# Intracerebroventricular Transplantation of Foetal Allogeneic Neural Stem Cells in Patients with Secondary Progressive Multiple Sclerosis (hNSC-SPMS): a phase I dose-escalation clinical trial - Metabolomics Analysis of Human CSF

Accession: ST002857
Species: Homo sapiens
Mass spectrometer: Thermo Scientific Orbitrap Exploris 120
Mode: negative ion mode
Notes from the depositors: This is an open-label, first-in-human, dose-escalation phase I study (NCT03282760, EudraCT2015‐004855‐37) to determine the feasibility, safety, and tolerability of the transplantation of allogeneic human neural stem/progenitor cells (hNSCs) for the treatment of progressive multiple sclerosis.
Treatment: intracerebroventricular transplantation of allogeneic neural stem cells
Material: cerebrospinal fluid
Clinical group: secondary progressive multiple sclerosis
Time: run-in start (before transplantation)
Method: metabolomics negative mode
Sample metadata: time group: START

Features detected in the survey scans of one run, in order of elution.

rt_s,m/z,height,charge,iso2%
139,655.068,1.5e5,-,-
139,673.481,1.3e5,-,-
139,869.166,1.3e5,-,-
139,98.949,1.0e5,-,-
139,824.545,9.8e4,-,-
139,405.304,9.5e4,-,-
139,795.166,9.5e4,-,-
139,291.200,9.1e4,-,-
139,269.212,3.4e5,-,-
139,157.123,1.2e5,-,-
140,463.095,5.1e5,-,-
140,412.171,1.3e5,-,-
140,137.892,1.1e5,-,-
140,225.062,1.1e5,-,-
140,851.494,8.2e4,-,-
140,533.406,1.4e6,-,-
140,499.072,1.1e6,1,62
140,89.024,7.5e5,-,-
140,445.085,7.4e5,1,-
140,248.080,4.7e5,-,-
140,526.091,3.7e5,-,-
140,368.265,3.1e5,-,-
140,392.309,3.0e5,-,-
140,352.202,2.9e5,-,-
140,312.172,2.5e5,-,-
140,473.385,1.8e5,-,-
140,329.288,1.6e5,-,-
140,391.289,1.1e5,-,-
140,361.278,1.1e5,-,-
140,284.268,1.1e5,-,-
140,404.328,1.1e5,-,-
140,171.103,1.0e5,-,-
140,115.040,9.6e4,-,-
140,168.989,9.6e4,-,-
140,793.168,8.5e4,-,-
140,443.242,5.7e5,-,-
140,377.299,4.4e5,-,-
140,99.926,4.3e5,-,-
140,510.365,4.0e5,-,-
140,197.155,2.6e5,-,-
140,65.015,2.6e5,-,-
140,333.138,2.6e5,-,-
140,876.506,1.3e5,-,-
140,273.098,6.4e4,-,-
140,185.155,9.2e5,-,-
140,366.165,7.0e4,-,-
141,485.020,7.7e5,-,-
141,333.228,5.2e5,-,-
141,495.049,3.2e5,-,-
141,521.137,8.6e4,-,-
141,413.016,6.9e5,-,-
141,507.031,5.0e5,1,-
141,436.041,4.2e5,-,-
141,377.039,3.7e5,-,-
141,136.863,3.5e5,-,-
141,463.077,2.5e5,-,-
141,803.160,1.5e5,-,-
141,470.261,1.4e5,-,-
141,160.038,1.3e5,-,-
141,207.106,1.2e5,-,-
141,421.148,1.2e5,-,-
141,434.012,1.2e5,-,-
141,418.344,1.1e5,-,-
141,488.018,1.1e5,-,-
141,809.134,9.0e4,-,-
141,367.270,7.8e4,-,-
141,435.082,7.8e5,1,-
141,449.098,7.6e5,-,-
141,806.135,5.7e5,1,38
141,877.508,1.1e5,-,-
141,138.860,1.0e5,-,-
141,401.141,1.0e5,-,-
141,257.176,8.6e4,-,-
141,417.322,8.3e4,-,-
141,133.992,8.2e4,-,-
141,66.010,7.8e4,-,-
141,135.043,7.7e4,-,-
141,417.172,6.8e4,-,-
141,241.218,6.5e4,-,-
141,789.145,5.9e5,1,56
141,439.069,5.1e5,1,54
141,515.067,3.5e5,-,-
141,517.064,1.9e5,-,-
141,342.173,1.7e5,-,-
141,804.161,1.5e5,1,-
141,140.986,1.4e5,-,-
141,355.249,1.3e5,-,-
141,653.087,1.2e5,-,-
141,237.044,1.2e5,-,-
141,212.999,9.6e4,-,-
141,207.051,9.0e4,-,-
141,327.180,7.0e4,-,-
142,389.040,5.3e5,1,-
142,655.159,2.9e5,1,-
142,672.149,1.6e5,-,-
142,429.214,1.1e5,-,-
142,485.271,1.0e5,-,-
142,455.267,8.0e4,-,-
142,343.171,8.6e5,1,8
142,515.450,4.0e5,-,-
142,441.263,1.4e5,-,-
142,359.010,6.7e4,-,-
142,523.062,1.1e6,1,28
142,645.130,6.7e5,1,66
142,559.039,4.1e5,1,52
142,669.175,2.1e5,1,-
142,412.171,1.0e5,-,-
142,358.014,9.3e4,-,-
142,519.104,1.2e6,1,35
142,635.037,3.5e5,-,-
142,599.060,3.4e5,-,-
142,297.244,1.8e5,-,-
142,649.125,1.6e5,-,-
142,180.034,1.5e5,-,-
142,340.203,1.3e5,-,-
142,445.113,1.3e5,-,-
142,409.136,1.3e5,-,-
142,93.020,1.0e5,-,-
142,565.109,9.8e4,-,-
142,722.128,7.1e4,-,-
143,333.228,1.4e6,-,-
143,419.302,7.1e5,-,-
143,433.317,6.7e5,-,-
143,319.213,6.1e5,-,-
143,511.359,4.7e5,-,-
143,463.113,2.8e5,1,-
143,218.852,1.3e5,-,-
143,115.004,8.6e4,-,-
143,509.362,1.3e6,-,-
143,409.273,9.3e5,-,-
143,595.102,7.0e5,1,-
143,226.062,1.4e6,-,-
143,169.034,9.4e5,-,-
143,89.024,9.1e5,-,-
143,99.926,6.4e5,-,-
143,300.026,5.6e5,-,-
143,451.093,4.0e5,-,-
143,93.001,3.8e5,-,-
143,282.995,3.4e5,-,-
143,150.989,3.3e5,-,-
144,74.991,1.2e6,-,-
144,450.093,7.8e5,-,-
144,750.544,5.7e5,-,-
144,212.046,5.3e5,-,-
144,477.129,4.1e5,-,-
144,766.539,3.1e5,-,-
144,649.089,2.6e5,-,-
144,791.542,2.4e5,-,-
144,74.990,2.1e5,-,-
144,875.493,2.0e5,-,-
144,135.971,2.6e5,-,-
144,391.091,2.5e5,-,-
144,236.096,2.3e5,-,-
144,417.286,3.5e5,-,-
144,507.121,2.1e5,-,-
145,503.065,1.2e6,-,-
145,581.031,9.1e5,-,-
145,445.085,8.3e5,-,-
145,136.863,3.5e5,-,-
145,539.093,1.1e6,1,-
145,495.049,8.6e5,-,-
145,437.025,7.8e5,-,-
145,581.104,7.0e5,-,-
145,80.917,5.6e5,-,-
145,601.112,4.2e5,-,-
145,645.066,4.1e5,-,-
145,567.088,3.0e5,-,-
145,243.053,2.1e5,-,-
145,573.091,1.1e6,1,-
145,463.113,9.7e5,-,-
145,134.865,8.7e5,-,-
145,92.022,7.1e5,-,-
145,790.539,4.5e5,-,-
145,772.528,2.3e5,-,-
145,748.528,2.2e5,-,-
146,743.193,9.5e5,1,47
146,742.539,1.8e5,-,-
146,293.179,1.7e5,-,-
146,525.041,1.3e5,-,-
146,132.868,1.4e6,-,-
146,745.118,7.3e5,1,39
146,317.072,5.9e5,-,-
146,781.095,4.5e5,1,64
146,136.863,4.0e5,-,-
146,726.178,2.9e5,-,-
146,389.101,2.8e5,-,-
146,431.033,2.6e5,-,-
146,655.068,2.5e5,-,-
146,771.188,1.8e5,-,-
146,714.508,1.7e5,-,-
146,774.205,1.6e5,-,-
146,785.053,1.3e5,-,-
146,205.160,1.1e6,-,-
146,167.046,7.1e5,-,-
146,300.026,5.8e5,-,-
146,134.866,4.7e5,-,-
146,135.895,2.8e5,-,-
146,506.052,2.6e5,-,-
146,445.239,2.0e5,-,-
146,776.560,1.8e5,-,-
146,724.520,1.7e5,-,-
146,896.155,1.6e5,-,-
146,179.035,1.5e5,-,-
147,315.058,1.3e6,-,-
147,604.086,5.3e5,-,-
147,117.933,3.1e5,-,-
147,241.039,5.6e5,-,-
147,822.117,1.8e5,-,-
147,727.179,1.4e5,-,-
147,812.544,1.3e5,-,-
147,788.544,1.2e5,-,-
147,483.041,3.9e5,-,-
147,433.012,3.3e5,-,-
147,493.070,2.9e5,-,-
147,161.046,2.7e5,-,-
147,523.062,7.4e5,-,-
147,575.088,5.6e5,1,-
147,302.005,5.1e5,-,-
147,523.116,4.4e5,-,-
147,528.088,3.3e5,-,-
147,228.966,3.2e5,-,-
147,581.031,2.9e5,-,-
147,419.051,2.3e5,-,-
147,569.067,2.1e5,-,-
147,821.116,1.9e5,-,-
147,930.132,1.9e5,-,-
147,583.028,1.5e5,-,-
148,731.067,8.4e5,1,56
148,417.286,7.1e5,1,-
148,431.301,6.7e5,1,-
148,407.257,5.7e5,-,-
148,505.052,5.2e5,-,-
148,857.092,4.2e5,1,72
148,894.157,3.3e5,1,-
148,101.024,2.1e5,-,-
148,353.200,2.1e5,-,-
148,248.582,1.4e5,-,-
148,597.081,2.9e5,1,-
148,931.131,2.3e5,1,-
148,633.058,1.6e5,-,-
148,655.159,1.4e5,-,-
148,507.049,1.4e5,-,-
148,818.159,1.4e5,-,-
148,136.863,3.8e5,-,-
148,306.201,3.2e5,-,-
148,929.132,2.2e5,-,-
148,533.352,1.5e5,-,-
148,817.158,1.3e5,-,-
148,71.014,9.6e4,-,-
148,116.951,6.4e4,-,-
148,299.259,4.1e5,-,-
148,343.171,4.1e5,-,-
148,312.172,2.5e5,-,-
148,507.031,2.4e5,-,-
148,378.294,1.4e5,-,-
148,340.203,1.3e5,-,-
148,787.532,1.2e5,-,-
148,441.263,1.2e5,-,-
148,351.052,1.1e5,-,-
148,611.384,1.0e5,-,-
148,727.108,9.5e4,-,-
148,126.936,9.1e4,-,-
148,956.151,8.7e4,-,-
148,543.007,8.5e4,-,-
149,425.185,4.5e5,-,-
149,367.215,2.4e5,-,-
149,902.522,1.2e5,-,-
149,792.531,1.1e5,-,-
149,580.866,8.6e4,-,-
149,673.481,7.8e4,-,-
149,343.053,6.9e4,-,-
149,823.115,6.6e4,-,-
149,559.039,5.3e5,-,-
149,316.057,4.3e5,-,-
149,283.264,3.5e5,-,-
149,317.055,3.4e5,-,-
149,659.027,2.4e5,-,-
149,403.289,1.7e5,-,-
149,579.358,1.4e5,-,-
149,787.051,1.4e5,-,-
149,772.529,1.2e5,-,-
149,163.040,1.2e5,-,-
149,469.283,1.0e5,-,-
149,261.985,6.4e4,-,-
149,341.174,1.2e6,-,-
149,427.067,6.3e5,1,-
149,450.093,4.7e5,1,-
149,301.041,3.4e5,-,-
149,775.202,2.2e5,1,-
149,326.188,2.1e5,-,-
149,785.053,1.9e5,-,-
149,357.068,1.7e5,-,-
149,467.124,1.6e5,-,-
149,477.129,1.2e5,-,-
149,850.491,1.1e5,-,-
149,521.387,1.0e5,-,-
149,926.521,1.0e5,-,-
149,635.037,1.0e5,-,-
149,805.579,9.3e4,-,-
149,173.046,8.6e4,-,-
150,510.365,4.2e5,-,-
150,377.301,2.8e5,-,-
150,463.113,2.1e5,-,-
150,536.381,1.9e5,-,-
150,180.034,1.7e5,-,-
150,306.197,1.4e5,-,-
150,171.103,1.0e5,-,-
150,474.388,9.9e4,-,-
150,128.035,9.0e4,-,-
150,239.078,2.3e5,-,-
150,451.058,2.0e5,-,-
150,565.109,1.9e5,-,-
150,218.852,1.9e5,-,-
150,811.532,1.6e5,-,-
150,309.174,1.0e5,-,-
150,299.099,1.0e5,-,-
150,149.061,9.9e4,-,-
150,226.011,7.4e4,-,-
150,207.051,7.1e4,-,-
150,445.085,6.4e5,1,-
150,579.125,3.2e5,1,34
150,844.607,2.2e5,1,-
150,868.607,2.1e5,-,-
150,269.212,1.7e5,-,-
150,470.261,1.4e5,-,-
150,943.184,1.2e5,-,-
150,392.317,1.2e5,-,-
150,121.030,1.1e5,-,-
150,161.914,1.1e5,-,-
150,853.135,1.0e5,-,-
150,118.016,8.6e4,-,-
150,747.116,8.2e4,-,-
150,94.981,6.8e4,-,-
150,645.130,1.4e6,1,72
150,510.060,4.4e5,-,-
150,830.592,2.3e5,1,-
150,817.580,2.2e5,-,-
150,215.033,9.6e4,-,-
150,168.989,8.9e4,-,-
150,342.173,6.8e4,-,-
151,357.014,8.9e5,1,17
151,561.036,4.7e5,1,-
151,271.228,4.4e5,-,-
151,669.121,3.2e5,1,30
151,487.034,3.1e5,-,-
151,403.325,2.7e5,-,-
151,560.039,2.7e5,-,-
151,392.309,2.4e5,-,-
151,473.385,2.3e5,-,-
151,705.098,2.2e5,-,-
151,525.059,1.9e5,-,-
151,672.150,1.8e5,1,-
151,465.307,1.6e5,-,-
151,537.114,1.5e5,1,-
151,342.178,1.5e5,-,-
151,724.108,1.5e5,-,-
151,366.217,1.4e5,-,-
151,535.413,1.4e5,-,-
151,826.561,1.3e5,-,-
151,746.513,1.3e5,-,-
151,725.106,1.2e5,-,-
151,509.261,1.1e5,-,-
151,593.123,9.4e4,-,-
151,819.157,9.3e4,-,-
151,391.289,9.2e4,-,-
151,508.031,9.0e4,-,-
151,284.268,8.6e4,-,-
151,702.516,7.9e4,-,-
151,485.271,7.9e4,-,-
151,242.060,6.7e4,-,-
151,87.009,3.2e5,-,-
151,352.207,3.1e5,-,-
151,259.119,3.1e5,-,-
151,226.007,2.9e5,-,-
151,277.130,2.8e5,-,-
151,385.146,2.5e5,-,-
151,723.108,1.9e5,-,-
151,101.934,6.4e4,-,-
151,263.202,6.0e5,-,-
151,221.121,2.3e5,-,-
151,573.091,2.2e5,1,-
151,633.057,1.9e5,1,-
151,707.094,1.4e5,-,-
151,241.072,1.2e5,-,-
151,256.236,1.2e5,-,-
151,275.036,1.1e5,-,-
151,135.042,1.1e5,-,-
151,115.040,9.2e4,-,-
151,597.081,3.9e5,1,27
151,555.481,3.8e5,-,-
151,888.625,1.5e5,-,-
152,367.262,1.1e6,1,-
152,281.249,1.4e5,-,-
152,66.010,9.9e4,-,-
152,742.539,9.5e4,-,-
152,291.200,9.3e4,-,-
152,519.391,1.2e6,1,-
152,417.341,3.7e5,1,-
152,449.294,3.0e5,-,-
152,803.564,2.4e5,-,-
